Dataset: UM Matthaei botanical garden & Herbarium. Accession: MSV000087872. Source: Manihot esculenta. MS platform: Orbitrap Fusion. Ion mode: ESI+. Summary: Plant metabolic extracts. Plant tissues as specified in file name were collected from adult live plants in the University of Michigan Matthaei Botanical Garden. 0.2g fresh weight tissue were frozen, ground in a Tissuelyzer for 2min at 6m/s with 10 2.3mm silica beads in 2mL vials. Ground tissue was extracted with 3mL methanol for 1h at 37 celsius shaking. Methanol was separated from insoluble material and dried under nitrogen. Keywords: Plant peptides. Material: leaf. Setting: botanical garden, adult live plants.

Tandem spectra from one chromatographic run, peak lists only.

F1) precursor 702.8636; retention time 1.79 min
90.9771; 95
158.9640; 181
226.9514; 999
294.9389; 49
362.9265; 132
430.9131; 28

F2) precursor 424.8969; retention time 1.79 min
90.9771; 639
143.1850; 41
220.9344; 999
220.9551; 56
288.9216; 537
320.0157; 54

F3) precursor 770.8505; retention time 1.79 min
90.9771; 90
158.9641; 174
226.9515; 999
242.9255; 11
294.9395; 45
360.7367; 10
362.9261; 208
430.9133; 92
575.0405; 12
637.4976; 12
656.7319; 12

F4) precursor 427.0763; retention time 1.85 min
98.9769; 46
158.9971; 49
170.9959; 82
177.0075; 46
189.0072; 155
201.0066; 150
219.0175; 157
231.0183; 39
237.0286; 63
243.0172; 210
261.0281; 999
265.0231; 162
273.0271; 95
279.0386; 563
291.0386; 200
309.0500; 39
321.0498; 343
333.0476; 37
337.3120; 32
351.0594; 51
399.0802; 41
427.0757; 149

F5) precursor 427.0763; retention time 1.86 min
143.0014; 30
158.9965; 49
170.9963; 113
177.0070; 68
189.0076; 139
193.0014; 34
201.0071; 145
219.0174; 140
231.0188; 44
237.0282; 65
243.0172; 203
247.0121; 52
261.0280; 999
265.0236; 159
273.0283; 99
279.0386; 602
291.0387; 198
321.0493; 424
321.0845; 43
333.0481; 66
351.0596; 83
427.0744; 165

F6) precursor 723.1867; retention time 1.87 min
100.1291; 33
145.0908; 30
183.2378; 29
219.0173; 66
225.1269; 34
240.0219; 70
243.0193; 45
261.0278; 572
279.0392; 227
291.0402; 152
321.0490; 443
325.1347; 34
333.0480; 56
351.0605; 182
381.0706; 544
381.2958; 36
399.0805; 505
441.0910; 999
441.1476; 65
512.6044; 34
640.2071; 41
643.0325; 37

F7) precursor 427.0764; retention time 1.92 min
158.9969; 78
170.9964; 96
182.9974; 42
189.0071; 116
201.0067; 120
207.0222; 36
219.0177; 153
231.0189; 37
237.0271; 53
243.0181; 149
261.0280; 999
265.0225; 100
273.0276; 77
279.0385; 571
291.0382; 209
321.0494; 329
321.0838; 57
333.0497; 39
337.2608; 46
337.2975; 72
351.0609; 40
427.0771; 104

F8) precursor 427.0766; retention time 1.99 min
85.0291; 98
107.8580; 62
145.0494; 167
163.0604; 77
170.9967; 82
177.0526; 65
189.0069; 107
201.0065; 119
219.0185; 114
237.0290; 67
243.0174; 98
261.0282; 999
262.0950; 56
265.0222; 139
273.0279; 75
279.0384; 511
291.0380; 173
301.7370; 56
321.0483; 258
365.8048; 62
397.1856; 64
427.0759; 122

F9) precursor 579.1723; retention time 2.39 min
57.9864; 26
127.0383; 51
201.0082; 39
219.0177; 52
237.0277; 97
259.0485; 87
277.0594; 100
286.0608; 100
304.0701; 869
330.8235; 30
332.0651; 999
337.2592; 71
337.2971; 50
533.1614; 45

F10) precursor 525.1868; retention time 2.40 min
102.8869; 24
115.1245; 26
278.3016; 30
293.9795; 29
337.2579; 52
337.2947; 49
337.3528; 29
382.0916; 57
440.1370; 181
440.1900; 28
467.1442; 96
498.1753; 362
525.1866; 999

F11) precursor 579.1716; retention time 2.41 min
93.0770; 13
95.0958; 15
127.0388; 22
143.0011; 15
163.0388; 20
201.0087; 18
201.0429; 17
219.0177; 103
231.0412; 14
237.0280; 94
259.0486; 76
270.8450; 15
277.0596; 104
286.0587; 100
304.0702; 747
305.0538; 14
322.0803; 34
332.0649; 999
346.1170; 24
533.1659; 29

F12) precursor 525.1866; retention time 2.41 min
79.8969; 24
153.9418; 30
203.2070; 27
230.1371; 28
230.1943; 31
271.9710; 28
296.0915; 37
440.1329; 169
467.1458; 95
498.1760; 222
525.1863; 999

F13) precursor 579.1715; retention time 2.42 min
143.0021; 21
161.0132; 21
170.9964; 18
183.0329; 14
201.0073; 27
219.0178; 83
237.0284; 120
259.0495; 69
277.0599; 97
286.0603; 97
304.0701; 718
322.0801; 44
332.0650; 999
337.1982; 30
533.1640; 29

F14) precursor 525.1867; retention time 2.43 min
66.9735; 51
77.9647; 44
106.0677; 49
138.0856; 49
209.2146; 51
333.3170; 49
439.8416; 62
440.1351; 179
467.1441; 57
498.1745; 182
525.1868; 999

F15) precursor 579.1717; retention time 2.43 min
64.0102; 21
72.0999; 23
127.0391; 43
168.9903; 25
201.0072; 31
219.0183; 84
237.0283; 113
259.0479; 62
277.0593; 98
286.0601; 82
302.3360; 30
304.0699; 775
322.0828; 44
332.0649; 999
337.2630; 64
357.7837; 28
465.0642; 26
503.0779; 35

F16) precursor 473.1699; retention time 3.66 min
158.9963; 649
177.0074; 457
186.0935; 62
199.0801; 62
219.0174; 377
298.8741; 62
332.7534; 66
337.2107; 110
337.2702; 73
365.1293; 74
383.1366; 442
401.1475; 999
427.1638; 235

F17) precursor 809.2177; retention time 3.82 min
61.9811; 42
75.0702; 35
82.8804; 57
96.9348; 41
115.8650; 42
117.0760; 43
118.0796; 50
120.9444; 44
309.0652; 164
327.0743; 409
337.1816; 74
337.2181; 57
425.1346; 50
441.1064; 999
773.2339; 50

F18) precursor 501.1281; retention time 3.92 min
95.9974; 26
116.0976; 28
142.9162; 28
152.0536; 35
177.0557; 29
219.0179; 45
225.9142; 25
237.0281; 43
309.0649; 296
327.0748; 999
381.0825; 29
412.0506; 30
455.1240; 157

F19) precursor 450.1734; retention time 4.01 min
63.8887; 54
66.0620; 57
135.9164; 56
287.0568; 89
288.0577; 261
337.1741; 121
337.2096; 61
409.1888; 63
450.1797; 999

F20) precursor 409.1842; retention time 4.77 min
243.0306; 73
337.1769; 116
337.2140; 110
400.0908; 51
409.1828; 999

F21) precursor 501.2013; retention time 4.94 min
158.9965; 45
177.0069; 47
177.0547; 100
206.0755; 36
207.0685; 100
225.0794; 138
267.0900; 845
267.1163; 41
275.1309; 43
285.1001; 181
293.1418; 117
311.1533; 53
317.1419; 46
321.2432; 49
327.1108; 52
335.1537; 205
337.1918; 89
337.2255; 52
337.2946; 36
391.4460; 44
409.0812; 39
455.1942; 999

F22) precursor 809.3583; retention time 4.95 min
59.9935; 44
61.0499; 57
67.8919; 51
97.1062; 54
125.9729; 55
349.1249; 76
419.2067; 83
433.6918; 75
452.3451; 59
561.2283; 296
629.2962; 109
631.3080; 734
722.4446; 69
761.0602; 82
809.3558; 999

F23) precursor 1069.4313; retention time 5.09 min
84.9431; 14
120.0809; 367
207.0772; 16
234.9633; 14
314.1515; 65
329.1495; 30
342.1447; 114
345.2219; 15
360.1560; 29
388.1504; 354
460.9060; 14
462.2009; 18
489.2138; 42
490.1981; 32
507.2241; 96
535.2183; 999
566.5291; 15
717.2833; 17

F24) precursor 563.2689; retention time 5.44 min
80.0522; 17
82.8712; 21
109.8620; 25
163.0087; 19
202.7917; 21
207.8392; 22
255.9824; 22
337.2613; 45
425.7761; 25
475.2152; 209
563.2686; 999

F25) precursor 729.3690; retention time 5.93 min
187.9398; 58
192.0732; 59
201.9081; 60
202.9929; 58
301.2853; 67
337.2653; 126
337.3028; 105
337.3903; 60
350.6539; 69
469.2021; 134
474.9119; 58
501.2323; 138
598.6338; 78
729.3642; 999

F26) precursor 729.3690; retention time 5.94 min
54.8910; 54
139.8822; 59
213.9497; 67
337.3444; 109
469.2036; 125
501.2310; 155
545.3981; 72
576.2422; 80
729.3669; 999

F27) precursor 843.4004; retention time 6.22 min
71.0316; 55
233.1694; 91
337.3120; 165
337.3502; 118
595.4669; 81
615.2639; 149
681.3502; 109
745.8901; 109
843.3945; 999

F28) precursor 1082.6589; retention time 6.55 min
86.0973; 115
142.8330; 54
193.8187; 64
243.2670; 58
248.1919; 62
249.7832; 58
293.2963; 73
312.1919; 261
337.3230; 145
337.3596; 69
341.2168; 72
369.2130; 999
482.2981; 713
595.3780; 286
745.6185; 80
745.7433; 128
778.4479; 103
796.4561; 151
799.1202; 71
877.5122; 183
955.2152; 66
